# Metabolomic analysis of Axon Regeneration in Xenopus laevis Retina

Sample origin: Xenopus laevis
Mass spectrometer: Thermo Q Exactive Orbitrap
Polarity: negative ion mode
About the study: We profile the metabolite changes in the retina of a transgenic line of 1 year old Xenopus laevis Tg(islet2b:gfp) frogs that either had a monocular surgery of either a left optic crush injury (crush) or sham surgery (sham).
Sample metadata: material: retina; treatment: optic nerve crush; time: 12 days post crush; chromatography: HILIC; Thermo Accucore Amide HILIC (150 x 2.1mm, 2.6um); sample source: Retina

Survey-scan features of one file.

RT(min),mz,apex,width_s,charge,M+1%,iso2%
2.35,368.0842,9.4e3,12,-,-,-
2.35,179.8617,7.3e3,13,-,-,-
2.35,135.0190,6.8e3,10,-,-,-
2.35,172.0933,6.5e3,9,-,-,-
2.35,220.0999,5.0e3,10,-,-,-
2.35,209.0613,4.3e3,8,-,-,-
2.35,789.4718,4.2e3,7,-,-,-
2.35,87.7200,4.1e3,9,-,-,-
2.35,253.8268,3.9e3,12,-,-,-
2.35,190.8579,3.0e3,5,-,-,-
2.35,308.9816,2.8e3,7,-,-,-
2.37,93.0067,2.9e4,9,-,-,-
2.37,105.9593,2.5e4,10,-,-,-
2.37,146.9074,9.8e3,15,-,-,-
2.37,123.9102,4.5e3,12,-,-,-
2.38,198.8079,6.0e4,32,1,12,-
2.38,159.8686,5.4e4,5,-,-,-
2.38,196.8109,4.3e4,10,-,-,-
2.38,129.9748,4.2e4,4,-,-,-
2.38,128.9586,3.8e4,4,-,-,-
2.38,135.9700,3.4e4,5,-,-,-
2.38,146.9651,1.5e4,5,-,-,-
2.38,161.8417,1.5e4,9,-,-,-
2.38,102.9557,1.3e4,4,-,-,-
2.38,132.8696,1.1e4,4,-,-,-
2.38,301.1003,8.4e3,5,-,-,-
2.38,836.5242,8.2e3,10,-,-,-
2.38,195.8163,7.5e3,6,-,-,-
2.38,169.8733,6.9e3,15,-,-,-
2.38,104.9527,6.1e3,4,-,-,-
2.38,249.9420,5.7e3,9,-,-,-
2.38,358.6791,5.3e3,9,-,-,-
2.38,131.0353,4.7e3,12,-,-,-
2.38,459.1767,4.0e3,13,-,-,-
2.38,211.8305,4.0e3,6,-,-,-
2.38,183.8477,3.9e3,5,-,-,-
2.38,240.8553,3.9e3,15,-,-,-
2.40,181.8600,2.9e3,16,-,-,-
2.49,89.0231,5.7e3,6,-,-,-
2.49,230.7662,3.5e3,19,-,-,-
